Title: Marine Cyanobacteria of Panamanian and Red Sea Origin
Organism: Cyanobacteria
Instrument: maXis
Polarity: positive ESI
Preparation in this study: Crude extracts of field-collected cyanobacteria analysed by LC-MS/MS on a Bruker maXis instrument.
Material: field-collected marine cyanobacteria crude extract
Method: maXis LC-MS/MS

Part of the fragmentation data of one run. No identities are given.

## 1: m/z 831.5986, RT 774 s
219.1009 (44), 254.0974 (55), 259.0986 (58), 277.1046 (86), 288.1584 (42), 294.2447 (37), 295.1180 (151), 306.1676 (65), 334.1677 (59), 433.2471 (40), 541.2318 (47), 542.2341 (43), 552.2706 (40), 553.2760 (67), 554.2903 (38), 557.2467 (58), 658.4286 (41), 714.4984 (38), 719.4710 (164), 720.4733 (50), 769.5328 (40), 771.5512 (86), 776.5543 (55), 827.5388 (41), 828.5576 (60), 828.6712 (64), 829.5759 (91), 831.5878 (999)

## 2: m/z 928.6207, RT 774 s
277.1071 (233), 305.1005 (239), 317.1750 (239), 323.1087 (643), 326.1724 (375), 327.1771 (236), 344.1824 (255), 345.1665 (239), 354.1663 (278), 372.1788 (495), 373.1866 (326), 390.1925 (999), 408.2010 (249), 451.2353 (291), 505.3375 (317), 756.4572 (275), 757.4481 (249), 814.5325 (229), 868.5903 (653), 868.6721 (239), 869.6033 (349), 870.6139 (252), 871.6136 (504), 872.6313 (307), 924.6545 (294), 925.6161 (275), 925.6575 (592), 926.6667 (993)

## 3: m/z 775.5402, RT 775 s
146.1153 (159), 180.1448 (184), 283.2618 (268), 293.1472 (190), 323.2161 (180), 337.2678 (224), 338.7149 (177), 349.2032 (124), 439.1527 (159), 495.2970 (128), 533.2596 (404), 551.2714 (190), 565.5450 (218), 645.3986 (205), 662.4117 (227), 663.4069 (999), 664.4073 (367), 666.4202 (221), 772.5817 (302), 772.6829 (221), 773.3951 (171), 773.5882 (790)

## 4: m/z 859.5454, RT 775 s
136.1091 (42), 146.1220 (55), 473.2893 (54), 503.0876 (46), 503.2435 (999), 504.2450 (269), 505.2516 (114), 537.2551 (40), 563.2418 (57), 565.2399 (88), 566.2393 (106), 581.2315 (55), 587.2218 (110), 589.4691 (72), 591.4302 (55), 785.5513 (41), 801.5511 (95), 802.5563 (69), 855.6288 (87), 856.5554 (72), 856.6281 (98), 857.2051 (71), 857.5549 (92), 857.6577 (260)

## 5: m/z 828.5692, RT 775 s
239.0933 (246), 259.0988 (286), 277.1080 (243), 286.1422 (296), 288.1604 (221), 300.1572 (280), 307.0827 (292), 317.2179 (271), 332.1458 (318), 334.1676 (460), 337.1246 (383), 355.0700 (355), 381.1548 (265), 417.2976 (243), 477.3230 (240), 486.3493 (318), 535.2813 (224), 552.2594 (240), 553.2875 (240), 603.5160 (265), 656.4019 (233), 658.4255 (426), 719.4679 (952), 720.4654 (355), 775.5422 (237), 825.5916 (551), 825.7509 (233), 826.6044 (999)

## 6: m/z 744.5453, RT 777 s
205.0849 (122), 233.0823 (128), 244.1357 (54), 251.0925 (459), 252.0968 (77), 262.1425 (48), 269.1026 (186), 290.1396 (46), 306.1330 (44), 308.1507 (138), 309.1527 (62), 460.2681 (49), 463.2330 (52), 572.3901 (72), 573.3954 (66), 575.3583 (68), 576.3549 (53), 630.3987 (67), 631.4156 (59), 632.4129 (160), 635.3715 (78), 684.5175 (274), 685.5203 (81), 687.4808 (161), 709.3798 (48), 741.5803 (49), 742.5251 (179), 744.5407 (999)

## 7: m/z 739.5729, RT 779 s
152.1044 (299), 165.0893 (333), 234.1490 (376), 238.0730 (700), 244.1338 (405), 251.0874 (603), 262.1381 (468), 272.1318 (376), 307.2547 (304), 308.1509 (782), 552.4065 (391), 572.4014 (652), 575.4299 (999), 576.4266 (357), 623.4971 (314), 624.5121 (323), 630.3915 (647), 631.4152 (328), 632.4172 (695), 665.4954 (299), 682.4900 (309), 684.5192 (739), 735.5082 (352), 736.5582 (304), 736.6287 (497), 737.4946 (328), 737.5571 (314), 737.6133 (323)

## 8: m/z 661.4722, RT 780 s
133.0633 (12), 151.0765 (12), 161.0598 (21), 179.0694 (65), 189.0555 (14), 197.0816 (38), 207.0663 (69), 225.0770 (206), 226.0795 (45), 251.0922 (13), 265.0667 (11), 377.1927 (59), 378.1931 (17), 419.2023 (10), 437.2168 (100), 438.2175 (30), 439.2224 (10), 489.3187 (72), 490.3253 (34), 546.3748 (19), 549.3414 (132), 550.3430 (62), 551.3480 (12), 601.4429 (56), 602.4438 (19), 658.5004 (55), 659.5053 (48), 661.4648 (999)

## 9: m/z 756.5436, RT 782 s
118.1234 (244), 122.0974 (125), 123.0918 (86), 246.1512 (78), 256.1361 (105), 274.1393 (94), 285.0021 (64), 299.0667 (67), 300.0559 (64), 302.1397 (121), 317.1732 (59), 320.1484 (212), 321.1521 (60), 359.0335 (81), 415.0276 (60), 420.1664 (59), 474.2994 (93), 503.1100 (76), 574.4771 (80), 584.3853 (120), 585.3970 (95), 644.4127 (154), 696.5132 (108), 697.5125 (115), 753.5698 (95), 754.4213 (58), 754.5532 (106), 756.5355 (999)

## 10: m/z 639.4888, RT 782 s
137.0579 (95), 151.0785 (51), 161.0554 (124), 163.1120 (105), 179.0683 (264), 180.0721 (50), 189.0520 (135), 192.1393 (74), 197.0788 (182), 207.0663 (170), 208.0713 (55), 225.0740 (999), 226.0785 (168), 243.0860 (238), 269.1108 (73), 311.3033 (54), 337.2057 (61), 355.2081 (258), 356.2177 (79), 467.3368 (332), 468.3372 (137), 636.3527 (51), 636.5061 (90), 636.5732 (55), 637.4429 (54), 637.5368 (49)

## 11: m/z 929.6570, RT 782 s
146.1124 (258), 215.1090 (228), 305.1010 (657), 323.1122 (961), 323.1580 (376), 324.1241 (311), 349.1691 (266), 354.1701 (327), 372.1783 (300), 432.1991 (179), 522.3100 (247), 565.2827 (289), 566.2834 (262), 653.2808 (266), 663.4572 (217), 697.4896 (175), 759.5044 (300), 819.5236 (266), 848.6357 (209), 868.6473 (175), 869.6097 (247), 871.6276 (490), 920.6427 (247), 925.6823 (220), 926.6659 (999), 926.7811 (182), 927.5261 (209), 927.6913 (418)

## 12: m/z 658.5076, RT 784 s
161.0582 (81), 165.0544 (38), 179.0709 (226), 189.0542 (67), 207.0661 (302), 225.0759 (926), 226.0789 (98), 243.0875 (46), 265.0687 (41), 293.1715 (42), 337.2011 (40), 377.1938 (96), 434.2513 (115), 435.2577 (48), 489.3195 (361), 490.3228 (80), 546.3752 (351), 547.3757 (115), 549.3393 (165), 550.3470 (53), 601.4441 (289), 602.4431 (77), 655.5090 (57), 656.4891 (78), 658.5005 (999)

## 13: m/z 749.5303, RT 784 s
122.0955 (75), 146.1205 (79), 161.1104 (80), 228.0859 (181), 233.0847 (113), 235.1664 (94), 246.1524 (89), 251.0905 (118), 274.1437 (133), 302.1353 (111), 313.2675 (110), 320.1492 (227), 450.2899 (99), 451.2929 (66), 493.2726 (133), 497.3074 (155), 562.4016 (95), 576.4001 (117), 674.5296 (106), 688.4978 (161), 689.5087 (71), 709.3781 (224), 710.3868 (265), 711.3771 (85), 712.3946 (72), 746.6790 (78), 747.4987 (360), 749.5233 (999)

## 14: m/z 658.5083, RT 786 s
133.0661 (47), 137.0970 (54), 179.0684 (235), 197.0807 (72), 207.0663 (279), 208.0658 (57), 225.0767 (999), 226.0794 (198), 227.0923 (50), 317.1725 (57), 323.1273 (41), 355.2111 (48), 377.1937 (91), 434.2480 (120), 437.2126 (87), 467.3394 (48), 489.3194 (248), 490.3203 (67), 546.3768 (221), 547.3775 (65), 549.3417 (333), 550.3423 (108), 601.4420 (109), 602.4530 (85), 655.4997 (85), 655.5817 (54), 656.4969 (64), 658.5021 (735)

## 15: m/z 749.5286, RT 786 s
146.1152 (94), 210.0802 (75), 228.0849 (72), 274.1461 (132), 320.1522 (160), 320.2235 (102), 321.1539 (87), 424.2683 (124), 475.3235 (71), 493.2732 (176), 494.2931 (130), 497.3129 (203), 498.3179 (131), 513.5680 (69), 555.3992 (79), 666.5243 (80), 674.5472 (69), 709.3820 (124), 710.3801 (189), 711.3867 (183), 712.3810 (106), 734.5529 (95), 746.4227 (74), 746.6187 (81), 746.6546 (94), 747.5002 (162), 747.6040 (76), 749.5230 (999)

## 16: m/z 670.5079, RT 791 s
116.1077 (39), 121.0823 (45), 163.1463 (59), 177.0942 (70), 193.1213 (52), 311.2952 (34), 334.1243 (68), 335.1397 (50), 337.2398 (40), 379.3684 (43), 384.3884 (35), 400.2083 (45), 409.2786 (39), 428.2520 (41), 446.2514 (234), 447.2522 (70), 448.2674 (64), 466.2987 (41), 558.3737 (402), 559.3794 (211), 560.3812 (53), 667.4905 (43), 667.5929 (102), 668.5721 (33), 668.6235 (62), 668.7151 (43), 668.9609 (38), 670.5010 (999)

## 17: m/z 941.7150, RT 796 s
291.2138 (57), 335.2156 (76), 349.1320 (42), 369.2746 (54), 374.1561 (38), 391.2189 (36), 392.1718 (48), 625.2548 (38), 629.4725 (133), 630.4775 (54), 649.2670 (67), 659.5408 (57), 668.2618 (35), 685.4656 (95), 686.4590 (61), 937.7564 (55), 938.6571 (85), 938.7233 (36), 939.6090 (60), 941.7034 (999)

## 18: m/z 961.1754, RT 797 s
146.1163 (72), 186.1248 (90), 241.1474 (82), 342.1753 (89), 349.1346 (109), 423.2049 (75), 621.4128 (68), 621.4857 (82), 686.2767 (54), 956.6605 (82), 957.1592 (64), 957.6524 (82), 957.7003 (144), 958.1843 (248), 958.5392 (73), 958.6578 (999), 959.2099 (53), 959.6593 (662)

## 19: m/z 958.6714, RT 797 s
193.1079 (108), 278.0576 (117), 285.1113 (113), 287.1815 (77), 303.1226 (80), 321.1326 (163), 331.1103 (119), 342.1789 (104), 349.1266 (153), 350.1342 (90), 367.1393 (122), 368.1322 (75), 388.1823 (124), 405.1861 (75), 406.1788 (93), 423.2014 (97), 443.3658 (106), 838.6075 (80), 842.5732 (79), 846.5308 (73), 896.6176 (135), 901.5996 (179), 955.6123 (119), 955.7274 (230), 955.8612 (77), 956.5577 (106), 956.6381 (190), 958.6571 (999)

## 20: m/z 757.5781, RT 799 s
128.1062 (60), 140.1107 (63), 146.1154 (215), 161.1302 (61), 223.0610 (57), 302.1426 (63), 320.1498 (83), 355.0655 (71), 371.1080 (86), 376.2392 (119), 403.2516 (79), 431.2545 (128), 440.2100 (69), 494.3958 (67), 515.3790 (251), 516.3815 (62), 533.3315 (81), 543.3708 (94), 561.3739 (119), 645.4395 (251), 646.4492 (103), 753.9727 (60), 754.5634 (83), 754.6259 (77), 754.6741 (77), 755.5942 (61), 755.6936 (93), 757.5670 (999)

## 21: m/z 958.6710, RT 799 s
146.1169 (249), 175.1351 (135), 204.1106 (138), 243.1499 (125), 285.1177 (199), 286.1195 (144), 287.1235 (131), 302.2057 (230), 303.1265 (122), 349.1185 (247), 350.1296 (264), 388.1624 (201), 404.1750 (205), 406.1867 (153), 423.2072 (179), 789.4706 (179), 847.5389 (131), 849.4808 (149), 898.6503 (212), 899.6409 (186), 900.6400 (146), 901.5964 (181), 930.0511 (157), 954.6401 (114), 955.6188 (221), 955.6537 (142), 956.6310 (431), 958.6587 (999)

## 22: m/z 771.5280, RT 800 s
133.0627 (245), 146.1149 (999), 150.1300 (227), 186.1233 (389), 213.1417 (365), 233.1664 (347), 235.0915 (311), 261.0771 (401), 265.0673 (437), 337.1913 (251), 364.2659 (251), 429.3993 (245), 607.3263 (227), 663.4039 (389), 767.6341 (245), 768.1512 (377), 768.6052 (281), 769.1595 (233), 769.5488 (293), 769.6019 (765), 769.6793 (419)

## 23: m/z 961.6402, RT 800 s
278.1482 (104), 285.1141 (121), 303.1227 (104), 313.1025 (111), 321.1231 (142), 331.1189 (191), 349.1324 (525), 350.1311 (128), 360.1843 (191), 367.1351 (222), 378.1844 (105), 388.1721 (307), 406.1972 (115), 407.1833 (173), 423.2021 (152), 725.4973 (104), 729.4990 (119), 847.5507 (114), 898.6370 (119), 899.6344 (156), 901.6064 (130), 903.6173 (111), 957.6558 (161), 958.1859 (128), 958.6557 (638), 959.6630 (654), 959.7770 (121), 961.6431 (999)

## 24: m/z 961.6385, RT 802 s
264.1849 (77), 303.1232 (62), 313.1130 (66), 321.1290 (82), 331.1186 (63), 349.1286 (326), 362.1869 (78), 367.1357 (97), 388.1853 (65), 400.2525 (79), 407.1922 (77), 423.2023 (70), 563.3768 (79), 662.5759 (66), 737.5300 (116), 786.5092 (69), 841.6017 (102), 847.5394 (77), 899.6384 (93), 901.5945 (79), 957.6646 (105), 957.7153 (113), 958.2155 (86), 958.6623 (758), 959.2336 (122), 959.6635 (462), 959.7912 (163), 961.6265 (999)

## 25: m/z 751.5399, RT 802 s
122.0978 (75), 127.0394 (45), 136.1101 (45), 146.1175 (121), 314.2774 (54), 437.2192 (45), 458.5329 (53), 469.2781 (56), 470.2824 (77), 478.3470 (42), 495.2921 (186), 496.2940 (66), 497.3104 (106), 498.2994 (63), 499.3111 (40), 523.3207 (57), 524.3422 (48), 709.3806 (164), 710.3785 (55), 711.3917 (46), 747.5336 (45), 748.5214 (91), 748.5756 (105), 748.6248 (66), 749.5141 (121), 749.6058 (155), 749.6714 (53), 751.5331 (999)

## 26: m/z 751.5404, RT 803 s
127.0397 (36), 145.0526 (24), 146.1165 (34), 239.2399 (27), 240.2531 (24), 243.0829 (36), 311.2570 (37), 313.2740 (109), 314.2763 (26), 469.2714 (40), 475.3257 (28), 495.2914 (139), 496.3011 (24), 497.3087 (293), 498.3079 (45), 498.3669 (24), 523.3225 (99), 524.3212 (39), 549.4772 (27), 693.3602 (35), 709.3787 (77), 710.3776 (45), 711.3735 (79), 747.5246 (27), 747.7249 (24), 748.5405 (46), 749.5127 (48), 751.5310 (999)

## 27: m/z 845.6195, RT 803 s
177.0884 (64), 207.0983 (80), 235.0991 (64), 279.0833 (74), 412.2248 (61), 493.1988 (93), 503.2423 (315), 504.2437 (132), 505.2469 (62), 521.2510 (209), 561.3318 (94), 565.2446 (600), 565.3550 (59), 566.2491 (196), 618.3998 (98), 673.4567 (85), 731.4691 (59), 733.4847 (147), 783.5805 (104), 785.5906 (80), 786.6011 (66), 787.5864 (85), 826.6828 (67), 842.6456 (178), 842.7607 (71), 843.5433 (466), 843.6321 (214), 845.6130 (999)

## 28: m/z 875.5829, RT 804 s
146.1186 (72), 231.0986 (50), 259.0956 (78), 277.1031 (60), 305.1037 (208), 323.1113 (194), 324.1135 (52), 420.2065 (78), 503.2394 (250), 504.2456 (120), 537.2484 (131), 552.2727 (72), 553.2803 (174), 554.2874 (95), 565.2448 (319), 566.2441 (115), 579.2474 (54), 596.2609 (201), 597.2718 (450), 598.2695 (232), 599.2717 (58), 700.4805 (56), 815.5618 (70), 817.5777 (51), 831.5770 (58), 872.6174 (340), 873.6221 (281), 875.5753 (999)

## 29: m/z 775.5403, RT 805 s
146.1158 (159), 177.0912 (73), 191.0934 (74), 193.0890 (54), 239.0926 (57), 267.0890 (233), 285.0944 (49), 301.2185 (75), 391.2846 (49), 435.3622 (51), 467.2598 (65), 467.3043 (84), 468.2861 (67), 495.2941 (106), 523.3230 (117), 607.3326 (80), 633.6146 (49), 663.3978 (74), 664.4109 (125), 717.5202 (59), 771.3877 (69), 771.5228 (134), 772.5178 (299), 772.6928 (112), 773.4088 (79), 773.5294 (112), 775.5297 (999)

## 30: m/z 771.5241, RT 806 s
109.0893 (44), 128.1121 (40), 141.0493 (62), 152.0820 (43), 163.0341 (62), 175.1221 (32), 199.0341 (39), 206.9449 (39), 207.1137 (40), 240.0619 (44), 275.0286 (47), 298.2123 (41), 327.2178 (60), 362.2770 (42), 392.2863 (42), 445.2907 (49), 467.2764 (180), 468.2725 (107), 469.2609 (29), 493.4681 (39), 583.4108 (30), 663.4016 (72), 767.6398 (33), 768.5156 (31), 768.6570 (41), 769.5895 (46), 769.6195 (69), 771.5145 (999)

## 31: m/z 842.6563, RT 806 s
189.0943 (269), 193.0778 (210), 207.1049 (290), 235.0955 (364), 277.1517 (213), 279.0858 (955), 280.0876 (343), 297.0970 (532), 323.1676 (334), 503.2477 (765), 504.2507 (396), 505.2478 (210), 521.2620 (263), 522.2425 (186), 561.3428 (210), 562.3400 (180), 565.2436 (999), 566.2469 (225), 621.3606 (201), 673.4601 (198), 674.4562 (210), 730.5123 (343), 733.4801 (600), 762.5771 (180), 785.5881 (860), 786.5931 (381), 840.6768 (266), 842.6465 (857)

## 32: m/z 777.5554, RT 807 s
146.1169 (61), 166.1217 (75), 221.0803 (122), 239.2366 (57), 247.0602 (59), 249.0801 (102), 265.0667 (111), 267.0847 (163), 313.2637 (50), 328.1878 (78), 497.2977 (139), 498.3282 (90), 499.3129 (66), 521.3024 (103), 523.3242 (130), 663.3936 (83), 665.4449 (92), 666.4395 (99), 717.5397 (78), 760.5963 (81), 773.4052 (58), 773.5266 (111), 773.5961 (52), 774.6332 (63), 774.7782 (69), 775.4332 (77), 775.5326 (757), 777.5498 (999)

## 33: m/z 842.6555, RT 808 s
189.0923 (162), 207.0995 (384), 233.0809 (160), 235.0974 (303), 279.0863 (999), 280.0895 (445), 297.0969 (335), 409.2157 (156), 503.2412 (455), 504.2531 (418), 521.2499 (156), 561.3383 (146), 565.2427 (589), 566.2432 (146), 621.3552 (142), 673.4613 (457), 674.4730 (195), 730.5121 (140), 733.4852 (536), 734.4781 (268), 783.5866 (240), 784.5946 (205), 785.5834 (473), 786.5916 (331), 839.6789 (292), 840.6135 (142), 840.6549 (185), 842.6481 (948)

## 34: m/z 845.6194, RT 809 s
189.0887 (31), 207.1011 (77), 217.0894 (37), 218.0886 (26), 235.0966 (41), 261.0795 (36), 279.0884 (196), 280.0894 (32), 281.0926 (25), 297.0960 (84), 298.1072 (30), 503.2441 (50), 504.2533 (43), 561.3422 (39), 565.2422 (62), 621.3581 (47), 673.4645 (91), 674.4709 (54), 730.5143 (42), 733.4874 (105), 734.4856 (59), 777.5534 (33), 785.5884 (94), 786.5938 (102), 842.6507 (103), 843.5408 (59), 843.6541 (90), 845.6133 (999)

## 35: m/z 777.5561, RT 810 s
122.0969 (28), 145.0553 (29), 146.1172 (85), 147.1218 (26), 170.0930 (30), 193.0929 (26), 221.0758 (23), 249.0724 (37), 265.0643 (24), 267.0853 (42), 268.0918 (19), 313.2791 (79), 337.2737 (20), 497.3109 (171), 498.3115 (60), 521.3071 (71), 522.3094 (20), 523.3073 (37), 605.4047 (20), 773.6241 (38), 774.5297 (55), 775.0663 (20), 775.5447 (107), 777.5503 (999)

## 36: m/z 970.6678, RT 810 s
118.1268 (75), 146.1175 (200), 197.1009 (67), 302.1758 (87), 306.1093 (73), 308.1646 (59), 351.1109 (233), 372.1729 (60), 374.1936 (60), 382.1615 (59), 400.1661 (119), 418.1870 (226), 526.0192 (87), 695.4739 (85), 802.5195 (57), 850.6286 (88), 857.5859 (80), 860.5797 (82), 861.5500 (137), 910.6901 (99), 911.5525 (63), 911.6365 (99), 912.6352 (82), 913.6542 (92), 966.6552 (75), 967.7098 (61), 968.6372 (110), 970.6594 (999)

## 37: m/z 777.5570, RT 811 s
95.0880 (67), 143.0687 (42), 146.1166 (102), 147.1168 (77), 149.1318 (55), 207.0659 (47), 219.0716 (46), 219.1393 (52), 221.2215 (41), 249.0768 (90), 263.2391 (46), 265.0702 (69), 267.0880 (175), 285.0981 (53), 313.2798 (52), 332.1134 (46), 337.2716 (50), 392.2076 (41), 495.2345 (63), 497.3059 (205), 498.3137 (84), 521.3110 (163), 522.3099 (69), 774.6172 (116), 775.5293 (130), 775.6029 (61), 775.7808 (51), 777.5505 (999)

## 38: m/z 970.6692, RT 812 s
146.1169 (167), 183.0644 (100), 305.1082 (67), 308.1629 (64), 333.1035 (70), 334.1035 (66), 351.1123 (134), 372.1768 (95), 382.1617 (102), 400.1715 (126), 401.1702 (74), 418.1864 (170), 419.1875 (108), 501.3254 (127), 531.3080 (100), 715.4363 (82), 746.4886 (62), 798.5137 (94), 803.5598 (98), 861.5521 (67), 862.5866 (115), 910.6408 (202), 911.6434 (186), 913.6666 (60), 966.6866 (78), 967.6006 (68), 967.6627 (111), 970.6569 (999)

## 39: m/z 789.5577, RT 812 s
146.1174 (136), 233.0795 (82), 235.0978 (91), 279.0859 (106), 280.0927 (66), 361.2404 (75), 393.1482 (68), 505.2748 (61), 548.3849 (148), 565.3057 (77), 576.3805 (55), 675.4694 (59), 677.4196 (235), 677.5072 (56), 678.4393 (65), 678.5300 (56), 679.4501 (76), 729.5232 (153), 730.5244 (61), 785.4934 (120), 785.5826 (104), 786.5891 (384), 787.5101 (59), 787.5856 (200), 787.6722 (96), 789.5509 (999)

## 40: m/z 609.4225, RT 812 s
115.0881 (48), 606.5098 (37), 606.8904 (59), 607.4282 (39), 607.5881 (83), 609.4154 (999)

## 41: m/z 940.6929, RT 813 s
122.0959 (104), 302.1709 (184), 318.1637 (99), 335.2155 (78), 336.2328 (78), 374.1620 (346), 604.5138 (75), 661.2797 (122), 685.4680 (80), 768.5429 (104), 828.5745 (104), 831.5808 (68), 832.5978 (134), 880.6571 (75), 882.6617 (68), 931.6875 (66), 936.7378 (172), 937.5781 (106), 938.6706 (73), 938.7505 (167), 940.6824 (999)

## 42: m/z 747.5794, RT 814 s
122.0964 (101), 146.1191 (120), 147.1203 (132), 307.2480 (102), 318.1793 (68), 521.3051 (144), 523.3240 (158), 524.3326 (52), 633.1367 (59), 633.4362 (56), 634.4262 (52), 635.4453 (236), 636.4542 (63), 684.1116 (54), 709.3829 (134), 710.3832 (52), 710.6080 (58), 727.6747 (85), 743.3774 (85), 743.5341 (62), 743.5976 (79), 744.3658 (55), 744.5766 (95), 745.5659 (360), 745.6460 (70), 747.5792 (999)

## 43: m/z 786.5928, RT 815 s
122.1001 (177), 171.0906 (155), 189.0921 (149), 193.0861 (173), 207.1001 (314), 218.1031 (133), 233.0748 (173), 235.0966 (273), 251.0900 (300), 261.0777 (285), 279.0869 (989), 297.0937 (551), 298.1158 (161), 505.2752 (356), 507.2918 (141), 547.2812 (211), 548.3932 (145), 565.3014 (143), 595.4239 (185), 617.4009 (458), 618.4120 (227), 673.4576 (161), 677.4268 (448), 678.4264 (209), 729.5261 (573), 730.5313 (342), 784.5410 (133), 786.5830 (999)

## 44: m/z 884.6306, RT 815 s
122.1070 (71), 134.0920 (83), 202.1025 (63), 284.1671 (63), 329.1564 (76), 374.1719 (79), 375.1690 (207), 384.2136 (74), 389.0797 (58), 392.1722 (83), 463.3219 (64), 536.2145 (63), 611.2663 (96), 628.4692 (96), 659.3485 (66), 712.4948 (55), 772.5045 (108), 824.5953 (111), 825.6063 (92), 881.6333 (60), 882.5948 (70), 884.6254 (999)

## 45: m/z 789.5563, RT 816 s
146.1160 (31), 189.0935 (26), 207.1011 (73), 215.0726 (25), 217.0857 (24), 233.0798 (24), 235.0978 (85), 251.0921 (33), 261.0764 (64), 262.0805 (20), 279.0880 (222), 280.0912 (49), 297.0971 (125), 317.1729 (25), 505.2776 (43), 565.2958 (21), 617.4034 (104), 618.4073 (52), 673.4611 (21), 674.4526 (33), 677.4229 (99), 678.4297 (42), 729.5281 (200), 730.5350 (71), 731.5399 (23), 786.5836 (85), 787.5936 (89), 789.5499 (999)

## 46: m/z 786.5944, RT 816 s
122.0980 (74), 146.1194 (82), 205.0871 (74), 207.1022 (281), 217.0856 (204), 233.0828 (87), 235.0979 (308), 251.0898 (84), 279.0878 (999), 280.0882 (146), 297.0969 (315), 305.1775 (81), 353.1610 (96), 418.3095 (71), 505.2743 (111), 506.2828 (70), 562.3369 (104), 565.3105 (81), 617.4052 (415), 618.4059 (97), 674.4545 (133), 677.4257 (349), 678.4289 (100), 729.5263 (386), 730.5321 (236), 784.5657 (219), 784.6445 (83), 786.5856 (767)

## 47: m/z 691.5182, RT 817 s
146.1237 (46), 175.1336 (54), 312.2820 (54), 388.3004 (68), 435.3703 (39), 465.2514 (35), 466.2570 (43), 467.2711 (49), 577.3677 (76), 578.3879 (55), 579.3869 (120), 580.3936 (79), 581.3875 (35), 647.5136 (59), 687.5193 (77), 688.4647 (61), 688.5439 (106), 688.6826 (54), 689.4981 (322), 689.6293 (60), 689.6793 (58), 691.5121 (999)

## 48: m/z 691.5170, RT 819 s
105.0645 (53), 122.1005 (41), 147.1059 (59), 211.1439 (52), 353.1235 (60), 465.2484 (94), 467.2671 (55), 577.3743 (191), 578.3806 (108), 579.3889 (277), 580.4058 (81), 581.3163 (53), 581.3869 (42), 592.5554 (57), 632.4347 (59), 675.6483 (64), 682.1130 (54), 687.5015 (80), 687.5245 (58), 688.2986 (50), 688.4670 (61), 688.4951 (55), 688.5672 (56), 688.6678 (80), 689.4986 (687), 689.6134 (82), 689.6866 (56), 691.5125 (999)

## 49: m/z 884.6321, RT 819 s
118.1195 (81), 122.0951 (37), 146.1183 (36), 170.0932 (53), 277.1165 (51), 284.1639 (54), 300.1552 (37), 302.1703 (105), 302.2039 (52), 303.1836 (56), 318.1555 (43), 346.1702 (56), 374.1623 (150), 375.1644 (58), 392.1727 (88), 393.1716 (38), 394.1849 (58), 603.2292 (43), 712.4780 (65), 713.4634 (34), 772.4987 (73), 824.5972 (102), 825.6057 (38), 880.5970 (51), 881.5655 (51), 881.6588 (90), 882.5812 (40), 884.6232 (999)

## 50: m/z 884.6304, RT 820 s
122.0951 (51), 123.0936 (40), 146.1131 (52), 223.1157 (43), 236.1679 (39), 284.1695 (74), 302.1731 (51), 328.1554 (43), 329.1509 (74), 330.1754 (78), 374.1598 (238), 375.1660 (59), 392.1735 (86), 548.2460 (47), 609.2856 (40), 712.4853 (110), 713.4833 (85), 769.5121 (40), 772.4913 (83), 773.4876 (83), 824.5977 (75), 824.6077 (108), 825.6021 (190), 880.5165 (43), 881.5818 (63), 881.7005 (77), 882.6434 (102), 884.6207 (999)

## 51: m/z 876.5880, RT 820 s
158.0955 (170), 197.0725 (167), 221.0838 (378), 245.0773 (216), 283.2592 (329), 287.0910 (362), 305.1025 (221), 323.1118 (516), 367.3374 (167), 379.1758 (184), 480.2520 (205), 552.2748 (262), 553.2787 (440), 554.2771 (235), 555.2729 (308), 579.2437 (243), 580.2510 (165), 591.2474 (216), 592.2612 (184), 596.2470 (138), 597.2634 (543), 598.2751 (176), 815.5369 (143), 872.6058 (159), 873.5204 (416), 873.6542 (378), 874.5435 (192), 876.5764 (999)
